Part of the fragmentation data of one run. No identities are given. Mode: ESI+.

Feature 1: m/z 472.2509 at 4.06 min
ProductMz: 124.0777, 168.0686, 180.1049, 181.1078, 303.1750, 304.1795, 345.1500, 347.1651, 348.1707, 469.2144
abundance: 5, 7, 100, 15, 14, 4, 11, 24, 6, 5

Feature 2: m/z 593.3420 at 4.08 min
ProductMz: 343.1710, 344.1775, 345.1815, 466.2412, 467.2476, 468.2563, 469.2632, 470.2698, 591.3268, 593.3424
abundance: 100, 76, 17, 6, 6, 14, 13, 7, 19, 22

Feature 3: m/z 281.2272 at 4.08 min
ProductMz: 107.0504, 151.1258, 152.1332, 165.1416, 166.1475, 235.2210, 236.2234, 263.2166, 264.2195, 281.2274
abundance: 2, 3, 12, 5, 2, 18, 3, 100, 14, 65

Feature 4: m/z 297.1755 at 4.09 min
ProductMz: 110.0623, 124.0771, 125.0841, 126.0936, 164.0736, 211.1262, 212.1348, 225.1419, 285.1644, 295.2419
abundance: 28, 58, 34, 31, 31, 33, 21, 33, 100, 21

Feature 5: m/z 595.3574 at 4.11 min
ProductMz: 343.1707, 344.1771, 345.1850, 346.1885, 468.2557, 469.2631, 470.2722, 471.2754, 593.3414, 595.3581
abundance: 50, 90, 64, 13, 14, 14, 100, 29, 22, 73

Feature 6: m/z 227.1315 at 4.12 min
ProductMz: 79.0557, 93.0719, 95.0871, 105.0712, 107.0513, 107.0874, 117.0718, 135.1185, 145.1039, 163.1152
abundance: 42, 63, 76, 31, 31, 47, 28, 100, 94, 79

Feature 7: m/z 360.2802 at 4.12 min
ProductMz: 74.0615, 109.1031, 123.0821, 155.1095, 173.1206, 174.1521, 210.1502, 228.1622, 246.1735, 360.2799
abundance: 100, 21, 12, 37, 46, 59, 18, 25, 81, 39

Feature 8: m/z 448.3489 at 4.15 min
ProductMz: 128.0726, 133.0884, 161.1324, 255.2145, 322.1729, 430.3385, 431.3424, 432.3426, 433.2233, 433.2654
abundance: 19, 3, 3, 3, 4, 100, 34, 4, 4, 3

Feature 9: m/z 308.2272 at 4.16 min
ProductMz: 122.0614, 123.0690, 136.0778, 179.1334, 192.1418, 262.2209, 263.2247, 290.2163, 291.2194, 308.2270
abundance: 5, 3, 5, 11, 3, 13, 2, 80, 14, 100

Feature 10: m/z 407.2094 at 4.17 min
ProductMz: 118.0522, 227.1310, 233.1213, 251.1296, 252.1271, 293.1411, 389.1965, 405.1960, 405.2358, 407.2118
abundance: 17, 13, 9, 48, 9, 12, 13, 31, 43, 100

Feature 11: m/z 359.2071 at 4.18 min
ProductMz: 146.0975, 174.0941, 192.1035, 206.1197, 218.1213, 234.1165, 235.1208, 236.1320, 237.1635, 359.2072
abundance: 8, 17, 11, 9, 9, 100, 10, 57, 9, 9

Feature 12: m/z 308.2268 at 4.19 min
ProductMz: 122.0619, 123.0693, 136.0777, 179.1333, 192.1413, 262.2208, 263.2233, 290.2162, 291.2192, 308.2268
abundance: 5, 3, 7, 12, 4, 12, 2, 72, 13, 100

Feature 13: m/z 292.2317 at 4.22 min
ProductMz: 120.0830, 163.1393, 246.2275, 253.0797, 271.0888, 272.2040, 274.2207, 275.2219, 290.2161, 292.2319
abundance: 8, 7, 12, 6, 6, 11, 50, 14, 28, 100

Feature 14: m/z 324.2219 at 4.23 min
ProductMz: 138.0575, 139.0646, 194.1201, 195.1275, 278.2147, 305.2278, 306.2109, 307.2152, 322.1764, 324.2217
abundance: 15, 3, 10, 11, 12, 3, 93, 16, 3, 100

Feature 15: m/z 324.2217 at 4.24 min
ProductMz: 138.0570, 139.0620, 149.0978, 194.1207, 195.1282, 278.2142, 305.2327, 306.2116, 307.2144, 324.2218
abundance: 21, 5, 4, 10, 9, 12, 5, 100, 15, 100

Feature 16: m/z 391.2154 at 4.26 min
ProductMz: 125.0973, 235.0966, 251.1302, 346.2550, 373.2112, 374.2060, 375.2239, 389.2017, 389.2528, 391.2146
abundance: 7, 7, 14, 6, 7, 5, 7, 19, 21, 100

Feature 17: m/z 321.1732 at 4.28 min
ProductMz: 138.0940, 150.0540, 164.0723, 203.0715, 204.0728, 245.0852, 306.2104, 319.1575, 319.1874, 321.1712
abundance: 11, 8, 7, 29, 7, 8, 7, 8, 7, 100

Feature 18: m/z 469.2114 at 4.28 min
ProductMz: 139.0519, 180.1038, 287.1449, 345.1490, 346.1499, 347.1647, 449.2664, 466.2316, 467.2719, 469.2092
abundance: 38, 12, 13, 68, 13, 24, 15, 11, 67, 100

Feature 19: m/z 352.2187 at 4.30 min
ProductMz: 193.1358, 260.2034, 288.2001, 316.1947, 317.1983, 322.2048, 333.2097, 334.2051, 335.2083, 352.2211
abundance: 9, 6, 52, 100, 24, 16, 12, 87, 13, 90

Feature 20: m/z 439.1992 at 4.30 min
ProductMz: 125.0979, 195.0648, 209.0823, 383.2991, 419.2450, 419.2862, 436.2461, 437.2558, 437.2924, 439.2006
abundance: 3, 5, 7, 4, 3, 4, 19, 34, 29, 100

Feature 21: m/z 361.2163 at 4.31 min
ProductMz: 105.0344, 126.0916, 134.0982, 176.1101, 180.1044, 181.1058, 194.1212, 218.1226, 220.1332, 236.1312
abundance: 13, 15, 32, 36, 100, 15, 18, 18, 11, 82

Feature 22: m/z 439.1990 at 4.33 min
ProductMz: 130.0676, 177.0582, 195.0655, 419.2804, 420.2413, 436.2456, 437.2247, 437.2596, 437.2929, 439.1997
abundance: 9, 6, 7, 8, 5, 35, 34, 59, 100, 87

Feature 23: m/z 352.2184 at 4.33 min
ProductMz: 149.0616, 288.1985, 307.2052, 316.1944, 317.1998, 333.2084, 333.2576, 334.2050, 350.2395, 352.2202
abundance: 14, 29, 12, 72, 26, 21, 14, 42, 13, 100

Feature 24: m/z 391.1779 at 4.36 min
ProductMz: 83.0870, 125.0969, 157.0880, 171.1042, 189.1151, 213.1141, 217.1475, 245.1414, 389.1967, 391.1784
abundance: 13, 16, 11, 9, 8, 8, 12, 14, 13, 100

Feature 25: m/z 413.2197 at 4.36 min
ProductMz: 125.0985, 149.0985, 197.0828, 203.1317, 206.1565, 410.2914, 411.2052, 411.2452, 411.2885, 413.2192
abundance: 8, 6, 7, 5, 7, 6, 18, 9, 11, 100

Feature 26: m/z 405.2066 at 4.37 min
ProductMz: 123.0823, 125.0976, 143.0735, 180.1052, 199.0982, 227.1314, 243.1349, 245.1432, 353.2524, 403.2175
abundance: 49, 52, 27, 40, 27, 100, 29, 38, 59, 32

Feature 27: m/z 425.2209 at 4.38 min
ProductMz: 125.0973, 209.0816, 301.1558, 301.1916, 407.2916, 422.2322, 422.2692, 423.2062, 423.2375, 425.2198
abundance: 4, 10, 5, 6, 6, 3, 6, 19, 16, 100

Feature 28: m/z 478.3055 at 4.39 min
ProductMz: 380.3359, 381.3393, 398.3465, 399.3536, 460.3171, 475.2729, 475.3275, 476.2633, 476.3240, 478.3088
abundance: 100, 35, 31, 9, 4, 8, 9, 4, 6, 49

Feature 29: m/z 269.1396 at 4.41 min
ProductMz: 107.0873, 109.0671, 119.0885, 126.0932, 137.0719, 153.1039, 221.1671, 222.1694, 249.1507, 267.1653
abundance: 12, 10, 10, 56, 11, 19, 100, 14, 11, 47

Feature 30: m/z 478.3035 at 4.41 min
ProductMz: 149.0971, 180.1060, 380.3364, 381.3380, 398.3477, 475.2401, 475.2826, 475.3282, 476.2860, 476.3287
abundance: 10, 10, 100, 29, 26, 16, 18, 23, 20, 23

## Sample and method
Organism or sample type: Homo sapiens
Instrument: impact
Study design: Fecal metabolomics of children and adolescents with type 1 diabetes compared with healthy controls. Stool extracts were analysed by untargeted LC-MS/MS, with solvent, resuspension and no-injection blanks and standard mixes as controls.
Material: feces
Clinical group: type 1 diabetes
Extract: methanol-water (1:1)
Method: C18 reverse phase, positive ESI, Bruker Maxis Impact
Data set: SEED Grants - - Fecal
Tags: GNPS, SEED Grants, Metabolomics, Fecal
